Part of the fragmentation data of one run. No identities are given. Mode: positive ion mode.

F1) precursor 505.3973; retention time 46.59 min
1. x 487.450, y 100
2. x 488.445, y 18
3. x 351.338, y 9
4. x 460.467, y 8
5. x 469.552, y 8
6. x 459.810, y 7
7. x 461.545, y 6
8. x 295.238, y 5
9. x 449.323, y 5
10. x 447.443, y 5
11. x 239.121, y 4
12. x 224.221, y 4
13. x 125.154, y 4
14. x 377.428, y 4
15. x 463.347, y 4
16. x 150.010, y 4
17. x 255.199, y 3
18. x 203.164, y 3

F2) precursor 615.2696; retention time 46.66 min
1. x 598.287, y 100
2. x 597.590, y 38
3. x 239.281, y 22
4. x 342.036, y 10
5. x 559.294, y 8
6. x 240.246, y 6
7. x 341.152, y 6
8. x 596.265, y 6
9. x 502.463, y 5
10. x 339.920, y 5
11. x 607.233, y 5
12. x 503.599, y 3

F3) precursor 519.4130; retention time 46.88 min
1. x 501.509, y 100
2. x 463.339, y 25
3. x 483.404, y 11
4. x 151.118, y 5
5. x 502.366, y 3
6. x 193.230, y 3
7. x 165.150, y 3

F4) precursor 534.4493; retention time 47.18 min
1. x 516.503, y 100
2. x 517.379, y 43
3. x 447.329, y 14
4. x 498.569, y 12
5. x 328.386, y 12
6. x 479.410, y 10
7. x 476.578, y 8
8. x 423.140, y 6
9. x 460.349, y 6
10. x 475.455, y 5
11. x 227.282, y 4
12. x 392.385, y 4
13. x 526.240, y 4
14. x 522.857, y 4
15. x 518.456, y 4
16. x 157.122, y 4
17. x 499.437, y 3
18. x 446.439, y 3

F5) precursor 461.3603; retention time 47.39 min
1. x 289.078, y 100
2. x 141.089, y 97
3. x 303.117, y 91
4. x 307.182, y 66
5. x 321.210, y 65
6. x 155.123, y 59
7. x 99.120, y 58
8. x 149.081, y 12
9. x 443.399, y 8
10. x 209.099, y 7
11. x 167.062, y 4
12. x 113.135, y 4
13. x 191.134, y 3

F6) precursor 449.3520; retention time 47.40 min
1. x 141.112, y 100
2. x 290.190, y 98
3. x 291.160, y 95
4. x 142.139, y 78
5. x 431.472, y 52
6. x 289.207, y 45
7. x 309.193, y 34
8. x 85.120, y 33
9. x 99.130, y 29
10. x 308.181, y 27
11. x 143.106, y 17
12. x 391.403, y 15
13. x 100.124, y 11
14. x 149.061, y 8
15. x 151.185, y 6
16. x 307.228, y 6
17. x 150.126, y 5
18. x 123.135, y 5

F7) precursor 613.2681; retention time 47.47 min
1. x 596.196, y 100
2. x 239.201, y 36
3. x 340.048, y 17
4. x 594.753, y 6

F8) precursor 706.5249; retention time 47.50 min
1. x 184.073, y 100
2. x 185.076, y 26
3. x 186.077, y 11
4. x 124.999, y 3

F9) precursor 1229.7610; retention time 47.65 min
1. x 309.323, y 100
2. x 361.332, y 49
3. x 1212.958, y 39
4. x 1068.092, y 17
5. x 362.220, y 17
6. x 463.406, y 17
7. x 1194.104, y 15
8. x 1115.624, y 14
9. x 1033.941, y 14
10. x 1190.304, y 14
11. x 1072.056, y 14
12. x 1120.765, y 13
13. x 1019.508, y 12
14. x 1153.276, y 12
15. x 840.926, y 12
16. x 290.281, y 12
17. x 1020.131, y 9
18. x 1046.778, y 9

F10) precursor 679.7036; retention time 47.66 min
1. x 184.073, y 100
2. x 340.356, y 69
3. x 185.076, y 19
4. x 124.999, y 7
5. x 186.076, y 3

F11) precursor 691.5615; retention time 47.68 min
1. x 184.073, y 100
2. x 185.076, y 28
3. x 186.077, y 12

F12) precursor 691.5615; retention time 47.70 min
1. x 184.007, y 100
2. x 185.061, y 30
3. x 673.574, y 20
4. x 186.124, y 15

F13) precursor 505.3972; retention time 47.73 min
1. x 487.417, y 100
2. x 445.472, y 17
3. x 469.533, y 9
4. x 447.457, y 9
5. x 460.334, y 7
6. x 377.760, y 5
7. x 449.365, y 5
8. x 375.270, y 5
9. x 125.011, y 4
10. x 305.306, y 4
11. x 333.279, y 4
12. x 351.357, y 4
13. x 488.281, y 3
14. x 277.259, y 3

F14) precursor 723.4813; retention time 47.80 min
1. x 540.473, y 100
2. x 184.073, y 80
3. x 664.465, y 33
4. x 185.076, y 17
5. x 146.981, y 13
6. x 186.077, y 10
7. x 309.277, y 7
8. x 109.101, y 4

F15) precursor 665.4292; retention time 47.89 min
1. x 647.497, y 100
2. x 609.403, y 38
3. x 591.393, y 10

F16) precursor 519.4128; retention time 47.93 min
1. x 501.473, y 100
2. x 463.300, y 46
3. x 483.511, y 11
4. x 151.184, y 10
5. x 502.459, y 6
6. x 475.371, y 6
7. x 123.141, y 5
8. x 251.134, y 5
9. x 193.149, y 4
10. x 462.415, y 4

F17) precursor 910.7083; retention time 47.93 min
1. x 283.018, y 100
2. x 283.262, y 41
3. x 311.293, y 29
4. x 255.231, y 27
5. x 284.021, y 15
6. x 650.515, y 15
7. x 628.537, y 13
8. x 133.085, y 11
9. x 227.198, y 8
10. x 184.072, y 6
11. x 341.305, y 6
12. x 177.112, y 4
13. x 265.009, y 3

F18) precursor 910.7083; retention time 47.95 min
1. x 650.538, y 100
2. x 651.530, y 76
3. x 283.099, y 63
4. x 311.295, y 31
5. x 893.772, y 27
6. x 255.245, y 24
7. x 649.529, y 24
8. x 880.805, y 18
9. x 629.604, y 9
10. x 628.571, y 8
11. x 284.041, y 7
12. x 892.712, y 5
13. x 858.359, y 5
14. x 902.358, y 5
15. x 725.652, y 5
16. x 880.151, y 4
17. x 312.358, y 4
18. x 875.577, y 4

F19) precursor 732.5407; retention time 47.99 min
1. x 184.036, y 100
2. x 185.040, y 27
3. x 715.662, y 13
4. x 186.050, y 10
5. x 255.207, y 7
6. x 227.198, y 7
7. x 714.767, y 3

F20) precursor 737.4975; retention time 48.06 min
1. x 227.200, y 100
2. x 255.231, y 95
3. x 256.234, y 44
4. x 228.203, y 36
5. x 184.073, y 32
6. x 283.262, y 7
7. x 199.168, y 5
8. x 185.076, y 5
9. x 284.266, y 3

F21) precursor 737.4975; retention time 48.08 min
1. x 255.241, y 100
2. x 227.170, y 87
3. x 256.240, y 28
4. x 228.173, y 20
5. x 596.537, y 19
6. x 552.535, y 17
7. x 184.089, y 10
8. x 719.589, y 8
9. x 283.280, y 7
10. x 199.174, y 4
11. x 718.856, y 4
12. x 720.645, y 3

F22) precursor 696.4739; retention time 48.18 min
1. x 679.392, y 100
2. x 648.458, y 27
3. x 640.406, y 18
4. x 639.376, y 3

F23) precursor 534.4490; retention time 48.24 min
1. x 516.537, y 100
2. x 479.335, y 75
3. x 517.402, y 45
4. x 328.352, y 25
5. x 526.135, y 15
6. x 498.516, y 14
7. x 474.414, y 11
8. x 447.398, y 10
9. x 227.253, y 8
10. x 488.487, y 8
11. x 476.561, y 8
12. x 422.954, y 8
13. x 518.484, y 7
14. x 502.577, y 6
15. x 506.667, y 5
16. x 499.537, y 4
17. x 384.944, y 4
18. x 489.528, y 4

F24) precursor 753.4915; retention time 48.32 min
1. x 184.073, y 100
2. x 570.456, y 93
3. x 146.981, y 88
4. x 694.447, y 65
5. x 569.452, y 41
6. x 548.472, y 34
7. x 693.445, y 32
8. x 547.468, y 13
9. x 185.076, y 10
10. x 309.278, y 6
11. x 227.200, y 5
12. x 390.307, y 4
13. x 670.361, y 4
14. x 317.971, y 4
15. x 505.527, y 4
16. x 384.408, y 4
17. x 214.928, y 4
18. x 451.284, y 3

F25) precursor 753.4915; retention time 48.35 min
1. x 694.553, y 100
2. x 693.489, y 41
3. x 570.464, y 18
4. x 735.570, y 12
5. x 736.528, y 6
6. x 612.634, y 6
7. x 184.099, y 5
8. x 569.434, y 4

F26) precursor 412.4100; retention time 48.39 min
1. x 394.405, y 100
2. x 377.349, y 42
3. x 395.354, y 30
4. x 338.377, y 7
5. x 167.130, y 6
6. x 352.401, y 6
7. x 366.373, y 6
8. x 301.033, y 5
9. x 123.125, y 4
10. x 359.356, y 4
11. x 342.257, y 3

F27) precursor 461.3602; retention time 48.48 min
1. x 289.105, y 100
2. x 303.118, y 72
3. x 141.122, y 69
4. x 155.142, y 59
5. x 99.086, y 36
6. x 307.208, y 30
7. x 321.209, y 21
8. x 113.128, y 7
9. x 149.020, y 7
10. x 83.103, y 6

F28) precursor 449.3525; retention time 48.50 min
1. x 291.136, y 100
2. x 290.178, y 96
3. x 141.173, y 76
4. x 431.388, y 69
5. x 142.137, y 61
6. x 289.109, y 37
7. x 85.087, y 27
8. x 99.097, y 24
9. x 309.176, y 22
10. x 391.346, y 21
11. x 308.183, y 18
12. x 143.155, y 17
13. x 149.029, y 10
14. x 150.013, y 8
15. x 151.174, y 7
16. x 307.272, y 7
17. x 413.368, y 7
18. x 123.162, y 7

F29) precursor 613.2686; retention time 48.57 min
1. x 596.219, y 100
2. x 239.235, y 33
3. x 339.988, y 17
4. x 594.700, y 7

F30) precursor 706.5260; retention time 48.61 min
1. x 184.073, y 100
2. x 185.076, y 24
3. x 186.077, y 11
4. x 706.526, y 3

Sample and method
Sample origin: Homo sapiens
Acquired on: LTQ Orbitrap Velos
Study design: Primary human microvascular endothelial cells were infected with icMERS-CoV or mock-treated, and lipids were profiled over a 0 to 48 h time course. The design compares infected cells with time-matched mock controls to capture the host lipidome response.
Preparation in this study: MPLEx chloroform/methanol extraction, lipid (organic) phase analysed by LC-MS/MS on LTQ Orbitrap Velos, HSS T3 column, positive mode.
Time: 12 h
Extract: MPLEx chloroform phase (lipids)
Material: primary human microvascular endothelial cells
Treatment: icMERS-CoV infection
Method: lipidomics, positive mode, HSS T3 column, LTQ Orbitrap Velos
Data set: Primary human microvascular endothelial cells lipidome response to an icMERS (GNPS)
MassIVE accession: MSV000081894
